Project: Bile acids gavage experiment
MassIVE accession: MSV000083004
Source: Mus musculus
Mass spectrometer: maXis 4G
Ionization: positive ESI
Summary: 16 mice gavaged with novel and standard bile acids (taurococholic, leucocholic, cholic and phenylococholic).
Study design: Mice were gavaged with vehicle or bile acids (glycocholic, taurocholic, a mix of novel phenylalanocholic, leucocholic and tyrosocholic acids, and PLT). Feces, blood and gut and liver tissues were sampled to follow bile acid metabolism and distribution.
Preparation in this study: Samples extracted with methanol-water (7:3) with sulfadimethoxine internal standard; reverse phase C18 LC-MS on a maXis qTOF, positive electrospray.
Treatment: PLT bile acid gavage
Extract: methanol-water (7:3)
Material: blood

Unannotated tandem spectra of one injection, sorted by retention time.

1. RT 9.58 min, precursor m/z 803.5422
105.074 36
123.040 39
133.090 36
146.982 89
164.128 40
177.109 101
184.073 318
187.006 38
195.107 38
199.092 45
205.141 37
226.950 64
263.139 37
285.140 38
293.194 38
300.184 35
308.904 46
325.155 37
343.180 38
362.933 42
413.205 67
413.264 999
414.268 420
431.228 38
442.892 50
447.215 37
460.213 39
465.251 41
553.387 39
603.541 47
606.832 42
625.524 37
639.392 37
675.407 37
746.456 37
788.754 37

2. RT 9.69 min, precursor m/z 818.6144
184.073 247
185.081 21
360.323 45
481.281 999
482.285 319
483.281 46

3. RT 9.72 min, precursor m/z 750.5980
88.055 58
100.078 65
103.081 79
133.082 76
133.103 56
135.005 48
146.988 52
151.135 51
161.132 48
175.094 52
177.116 64
184.075 247
197.084 59
209.125 55
211.090 48
235.133 52
257.141 59
291.228 50
293.143 119
295.145 96
301.139 142
306.283 51
319.274 48
347.210 52
361.273 135
413.264 999
414.269 170
417.350 66
417.383 53
433.234 52
500.836 54
548.172 52
549.478 54
617.430 73
620.755 57
737.504 55

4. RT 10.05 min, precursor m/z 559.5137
90.984 39
99.089 36
123.045 66
135.006 80
147.007 32
175.032 83
195.100 38
215.043 30
216.920 75
222.128 42
226.958 84
239.118 39
240.919 110
241.918 50
255.228 32
262.900 29
288.064 39
317.729 33
330.901 51
335.201 36
340.857 34
348.903 34
428.325 32
447.079 35
501.423 43
543.410 33
557.428 32
559.512 999

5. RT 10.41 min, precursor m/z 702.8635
135.001 80
158.966 223
195.085 64
195.105 51
197.082 76
217.102 51
222.880 88
226.952 999
255.168 63
270.977 68
294.939 125
307.139 58
331.135 60
362.916 110
563.388 60
642.573 54

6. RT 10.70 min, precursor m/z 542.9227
85.068 73
90.984 63
124.047 64
133.984 68
134.025 65
135.006 999
158.966 119
163.037 67
172.038 56
175.028 63
176.065 63
195.101 58
200.949 98
205.051 69
226.935 63
247.024 65
257.267 57
270.989 117
273.133 72
281.100 59
285.299 60
311.296 99
312.256 63
417.254 61
457.388 59

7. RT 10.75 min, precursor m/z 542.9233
135.004 999
136.008 59
137.016 61
158.963 120
169.010 69
176.068 55
177.065 67
200.953 153
205.042 63
255.120 55
256.265 76
270.977 135
274.278 56
295.151 88
302.905 56
311.294 62
362.823 57
409.236 55
467.293 69

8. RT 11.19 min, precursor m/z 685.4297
135.007 84
173.024 59
212.136 55
226.952 76
237.124 73
274.977 56
279.158 59
282.904 68
284.973 51
305.204 66
325.155 67
336.180 63
338.174 66
365.138 59
370.196 51
413.165 61
484.102 57
618.525 51
685.431 999

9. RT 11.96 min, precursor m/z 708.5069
123.035 53
132.988 53
135.010 56
162.055 67
163.005 63
175.093 62
179.069 106
192.088 54
221.125 51
223.095 51
229.953 51
259.124 62
270.988 60
301.061 60
363.136 56
365.199 56
394.190 55
440.214 91
441.228 51
495.263 660
496.273 196
497.266 106
529.149 52
551.326 738
552.336 606
553.331 101
607.391 999
608.391 466
609.406 79
639.497 208
640.499 107
663.457 695
664.459 272
665.458 131

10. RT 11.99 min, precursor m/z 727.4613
685.435 999
686.438 452
687.443 117

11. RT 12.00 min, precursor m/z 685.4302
685.279 5
685.435 999

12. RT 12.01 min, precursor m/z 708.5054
165.081 27
226.947 77
295.157 28
313.047 23
439.205 59
440.223 37
483.183 21
495.194 21
495.265 538
496.273 193
497.271 39
551.329 884
552.327 474
553.333 93
607.391 999
608.397 396
609.400 121
611.384 20
663.455 702
664.460 290
665.461 112
666.467 25
708.500 40

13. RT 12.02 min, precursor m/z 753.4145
137.064 83
138.061 75
146.993 57
148.979 59
179.073 80
187.035 65
226.953 161
249.102 66
254.129 54
255.128 60
263.189 60
267.119 74
289.065 55
295.149 76
314.994 55
317.214 65
365.223 55
369.205 61
395.196 57
423.227 75
435.267 53
451.208 53
496.270 63
607.389 64
663.431 104
663.477 75
664.460 101
685.436 999
686.367 80
686.434 251
687.440 105
709.346 98
709.388 147
712.387 106

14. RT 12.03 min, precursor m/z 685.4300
685.435 999

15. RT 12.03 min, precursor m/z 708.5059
216.933 22
267.116 26
385.186 21
393.140 22
437.181 29
439.154 42
439.209 56
440.221 26
495.267 640
496.268 178
551.327 799
552.337 298
553.331 71
607.288 21
607.388 999
608.394 460
609.396 90
610.410 20
639.491 57
663.451 630
664.459 439
665.458 61
666.469 21
708.513 32

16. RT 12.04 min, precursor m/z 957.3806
90.982 51
158.969 150
159.976 41
195.101 58
198.028 49
226.905 63
226.952 999
235.129 60
237.110 152
257.083 45
291.120 137
293.132 253
293.173 218
294.142 78
294.314 40
294.938 133
295.111 102
295.150 934
296.157 231
296.197 40
297.131 131
300.919 40
397.090 43
685.435 128
686.442 65
687.448 40

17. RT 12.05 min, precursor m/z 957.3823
90.982 43
135.004 36
158.965 94
195.119 34
221.118 36
223.104 40
226.952 999
237.111 178
291.123 116
291.164 48
292.156 40
293.138 223
293.167 109
293.203 70
294.139 71
294.942 126
295.120 214
295.153 786
295.191 97
296.152 140
297.126 72
297.164 114
297.236 55
312.167 34
383.062 36
402.167 33
451.265 33
457.252 41
535.210 36
685.437 141
687.431 64
822.536 34

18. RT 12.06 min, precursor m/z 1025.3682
137.057 56
158.944 48
189.096 57
193.086 82
194.091 83
226.953 999
241.050 58
270.970 68
304.159 52
353.195 57
359.155 49
361.119 46
361.162 65
361.220 67
361.252 90
361.276 82
362.266 55
362.929 265
363.137 97
363.188 134
363.239 101
365.091 63
365.156 246
365.190 334
366.148 90
367.168 217
367.205 139
494.883 54
496.966 57
546.255 51
685.442 98

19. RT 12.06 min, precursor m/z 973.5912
123.043 98
135.005 46
137.061 53
181.085 75
193.081 57
217.156 41
226.950 171
237.111 147
249.149 46
294.933 43
297.157 43
307.150 279
308.120 51
309.093 48
309.132 183
309.168 348
311.105 150
311.147 999
311.187 80
312.146 125
312.178 61
313.128 56
313.163 54
313.206 62
314.158 42
325.109 51
337.168 62
362.930 49
385.193 42
407.215 51
426.981 43
445.204 43
498.256 53
563.172 41
685.444 56
767.568 43

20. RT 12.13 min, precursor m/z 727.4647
685.434 999
686.441 416
687.443 118

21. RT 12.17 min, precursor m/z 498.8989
90.982 191
95.088 62
151.072 55
158.967 479
177.094 61
181.082 55
185.132 53
195.104 106
197.125 53
205.086 50
209.077 66
213.035 56
213.108 55
226.919 98
226.952 999
237.111 88
238.112 79
251.130 59
253.101 68
311.143 54
353.149 78
361.113 53
365.193 84
497.269 109

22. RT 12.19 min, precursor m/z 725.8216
270.977 22
685.436 999
686.442 454
687.443 108
688.445 23

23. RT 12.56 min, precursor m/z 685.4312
135.010 47
151.143 37
163.001 47
165.091 35
181.084 64
191.139 40
193.088 31
211.992 34
217.083 35
237.107 31
245.075 32
251.137 31
252.170 31
253.108 47
292.166 44
295.160 36
343.224 63
365.049 31
381.187 34
385.228 31
411.217 30
413.267 36
451.196 41
463.279 31
547.442 32
557.324 36
609.395 50
615.498 136
616.510 43
683.633 37
685.440 999

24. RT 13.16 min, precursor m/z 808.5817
86.102 131
87.051 82
146.985 277
164.008 60
169.091 58
184.045 61
184.073 999
195.096 55
207.998 383
222.149 67
223.811 68
255.049 60
285.124 61
286.874 58
314.987 64
405.232 56
428.162 57
465.210 63
535.302 59
577.529 66
603.530 101
604.783 58
605.542 87
625.527 342
627.537 160
640.778 70
667.421 64
671.507 59
693.490 56
749.512 307
750.499 84
750.564 100
751.507 82
806.577 60
808.589 359

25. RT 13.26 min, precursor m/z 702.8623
158.965 116
226.951 999
227.960 40
294.937 59
362.924 199
368.882 20
430.914 55

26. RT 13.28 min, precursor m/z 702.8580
90.982 35
158.966 161
200.952 28
226.951 999
227.951 45
294.867 24
294.938 46
362.923 193
430.908 46
